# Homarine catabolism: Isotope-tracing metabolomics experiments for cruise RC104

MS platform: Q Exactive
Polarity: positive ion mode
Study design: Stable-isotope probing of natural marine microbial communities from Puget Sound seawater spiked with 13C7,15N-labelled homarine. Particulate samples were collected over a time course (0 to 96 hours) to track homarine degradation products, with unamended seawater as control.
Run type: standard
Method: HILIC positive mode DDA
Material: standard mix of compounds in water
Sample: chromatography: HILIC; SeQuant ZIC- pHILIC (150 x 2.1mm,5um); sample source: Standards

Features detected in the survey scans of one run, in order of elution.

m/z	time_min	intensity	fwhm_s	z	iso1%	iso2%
122.968	23.90	1.5e4	57	-	-	-
319.115	23.90	1.5e4	16	-	-	-
228.019	23.90	1.3e4	50	-	-	-
108.057	23.90	1.1e4	41	-	-	-
178.014	23.92	1.4e4	23	-	-	-
123.394	23.95	2.3e4	23	-	-	-
125.047	23.95	1.4e4	7	-	-	-
261.972	23.95	1.2e4	13	-	-	-
243.961	23.95	1.0e4	15	-	-	-
223.058	23.97	1.7e4	40	-	-	-
168.050	23.97	1.7e4	19	-	-	-
137.980	23.97	1.7e4	14	-	-	-
119.995	23.97	1.3e4	30	-	-	-
346.988	23.97	1.1e4	18	-	-	-
241.154	23.99	1.7e4	49	-	-	-
98.060	23.99	1.4e4	18	-	-	-
649.881	23.99	1.4e4	23	-	-	-
155.066	23.99	1.3e4	18	-	-	-
200.088	24.03	1.8e4	21	-	-	-
169.047	24.03	1.5e4	12	-	-	-
497.918	24.03	1.1e4	11	-	-	-
332.011	24.03	1.1e4	10	-	-	-
558.918	24.03	1.1e4	12	-	-	-
127.074	24.06	1.5e4	14	-	-	-
123.016	24.06	1.1e4	12	-	-	-
123.025	24.06	1.1e4	13	-	-	-
144.102	24.08	9.9e3	13	-	-	-
202.021	24.08	9.5e3	10	-	-	-
165.012	24.08	9.3e3	6	-	-	-
159.030	24.10	3.8e4	15	-	-	-
86.097	24.10	1.7e4	83	-	-	-
368.958	24.10	1.6e4	16	-	-	-
198.055	24.10	1.4e4	43	-	-	-
91.028	24.10	1.2e4	20	-	-	-
149.117	24.10	1.2e4	9	-	-	-
62.049	24.10	1.2e4	7	-	-	-
157.134	24.12	1.8e4	19	-	-	-
303.929	24.12	1.4e4	14	-	-	-
199.169	24.12	1.1e4	40	-	-	-
164.136	24.14	2.1e4	35	-	-	-
223.096	24.14	1.5e4	46	-	-	-
203.006	24.14	1.5e4	21	-	-	-
228.105	24.14	1.4e4	14	-	-	-
141.067	24.14	1.3e4	9	-	-	-
160.016	24.14	1.0e4	11	-	-	-
186.185	24.16	1.9e4	17	-	-	-
123.055	24.16	1.6e4	45	-	-	-
158.154	24.16	1.5e4	10	-	-	-
214.147	24.16	1.4e4	69	-	-	-
74.531	24.16	1.3e4	19	-	-	-
137.050	24.16	9.8e3	7	-	-	-
319.114	24.18	2.4e4	30	-	-	-
186.961	24.18	2.3e4	61	-	-	-
89.060	24.18	1.5e4	43	-	-	-
155.066	24.18	1.4e4	5	-	-	-
254.999	24.18	1.4e4	26	-	-	-
439.994	24.18	1.3e4	9	-	-	-
143.154	24.18	1.2e4	9	-	-	-
232.116	24.20	2.2e4	17	-	-	-
118.123	24.20	1.6e4	32	-	-	-
233.120	24.20	1.6e4	18	-	-	-
92.037	24.20	1.6e4	30	-	-	-
101.038	24.20	1.5e4	48	-	-	-
103.026	24.20	1.4e4	22	-	-	-
229.950	24.20	1.2e4	11	-	-	-
77.039	24.22	3.9e4	47	-	-	-
105.045	24.22	2.8e4	11	-	-	-
178.014	24.22	1.3e4	5	-	-	-
663.861	24.22	1.3e4	10	-	-	-
133.097	24.22	1.1e4	13	-	-	-
88.024	24.24	2.0e4	34	-	-	-
233.123	24.24	1.4e4	44	-	-	-
279.159	24.24	1.2e4	57	-	-	-
330.965	24.24	1.1e4	15	-	-	-
433.921	24.27	1.8e4	11	-	-	-
226.024	24.27	1.4e4	117	-	-	-
331.962	24.27	1.4e4	14	-	-	-
260.145	24.27	1.3e4	8	-	-	-
122.913	24.27	1.1e4	15	-	-	-
164.143	24.29	1.4e4	36	-	-	-
91.055	24.29	1.3e4	31	-	-	-
498.914	24.29	9.6e3	9	-	-	-
290.998	24.31	1.9e4	94	-	-	-
172.152	24.31	1.4e4	14	-	-	-
198.988	24.31	1.1e4	26	-	-	-
245.010	24.33	1.5e4	54	-	-	-
228.232	24.33	1.4e4	32	-	-	-
69.045	24.33	1.2e4	6	-	-	-
125.082	24.33	1.2e4	20	-	-	-
95.019	24.35	2.0e4	16	-	-	-
316.995	24.35	1.8e4	19	-	-	-
198.055	24.35	1.8e4	16	-	-	-
168.050	24.38	2.0e4	24	-	-	-
183.061	24.38	1.7e4	43	-	-	-
544.938	24.38	1.0e4	17	-	-	-
125.047	24.40	1.7e4	10	-	-	-
208.967	24.40	1.5e4	58	-	-	-
257.153	24.40	1.1e4	13	-	-	-
206.934	24.42	2.3e4	58	-	-	-
127.073	24.42	2.2e4	20	-	-	-
191.957	24.42	1.9e4	43	-	-	-
243.016	24.42	1.6e4	29	-	-	-
156.991	24.42	9.5e3	12	-	-	-
307.956	24.44	1.6e4	26	-	-	-
199.972	24.44	1.3e4	11	-	-	-
91.028	24.46	1.7e4	25	-	-	-
85.040	24.46	1.6e4	16	-	-	-
155.107	24.46	1.2e4	21	-	-	-
287.021	24.49	1.6e4	25	-	-	-
149.117	24.49	1.5e4	16	-	-	-
97.065	24.49	1.2e4	12	-	-	-
167.061	24.51	1.3e4	31	-	-	-
108.056	24.51	1.3e4	25	-	-	-
126.066	24.51	1.1e4	7	-	-	-
169.122	24.51	1.0e4	9	-	-	-
192.954	24.53	2.2e4	42	-	-	-
311.966	24.53	1.9e4	24	-	-	-
319.115	24.53	1.7e4	11	-	-	-
228.105	24.53	1.7e4	11	-	-	-
199.169	24.53	1.5e4	17	-	-	-
95.061	24.53	1.3e4	9	-	-	-
115.050	24.53	1.3e4	16	-	-	-
354.977	24.53	1.2e4	33	-	-	-
290.001	24.53	1.2e4	14	-	-	-
142.061	24.53	1.1e4	11	-	-	-
300.965	24.55	1.3e4	20	-	-	-
261.972	24.58	1.6e4	27	-	-	-
287.951	24.60	1.5e4	29	-	-	-
127.073	24.62	2.0e4	22	-	-	-
165.012	24.62	9.4e3	9	-	-	-
115.557	24.64	1.8e4	30	-	-	-
137.056	24.64	1.6e4	50	-	-	-
308.990	24.64	1.5e4	10	-	-	-
130.061	24.64	1.2e4	8	-	-	-
137.050	24.64	1.2e4	16	-	-	-
88.113	24.64	1.0e4	8	-	-	-
214.032	24.67	1.5e4	9	-	-	-
98.990	24.67	1.3e4	23	-	-	-
149.060	24.67	1.2e4	12	-	-	-
91.051	24.67	1.2e4	9	-	-	-
152.036	24.69	1.8e4	107	-	-	-
91.055	24.69	1.4e4	6	-	-	-
241.154	24.69	1.3e4	31	-	-	-
120.039	24.69	1.1e4	9	-	-	-
224.987	24.69	9.9e3	13	-	-	-
259.009	24.71	1.4e4	29	-	-	-
190.107	24.71	1.4e4	29	-	-	-
269.974	24.71	1.3e4	16	-	-	-
148.943	24.71	1.0e4	10	-	-	-
226.024	24.71	1.0e4	11	-	-	-
498.950	24.73	2.6e4	11	-	-	-
83.540	24.73	1.6e4	11	-	-	-
648.885	24.73	1.2e4	7	-	-	-
97.085	24.73	1.2e4	9	-	-	-
389.931	24.73	8.5e3	8	-	-	-
161.013	24.75	2.0e4	45	-	-	-
172.152	24.75	1.0e4	12	-	-	-
118.123	24.77	1.5e4	15	-	-	-
111.541	24.77	1.4e4	8	-	-	-
202.040	24.77	1.4e4	31	-	-	-
200.088	24.77	1.3e4	22	-	-	-
254.999	24.77	1.3e4	17	-	-	-
100.041	24.77	1.3e4	51	-	-	-
164.143	24.77	1.1e4	19	-	-	-
217.982	24.79	1.4e4	21	-	-	-
142.064	24.83	1.3e4	14	-	-	-
143.107	24.83	1.2e4	16	-	-	-
290.998	24.85	1.5e4	23	-	-	-
149.117	24.85	1.2e4	10	-	-	-
182.028	24.85	1.2e4	23	-	-	-
74.101	24.88	1.2e4	9	-	-	-
473.901	24.90	1.4e4	19	-	-	-
115.076	24.92	1.0e4	9	-	-	-
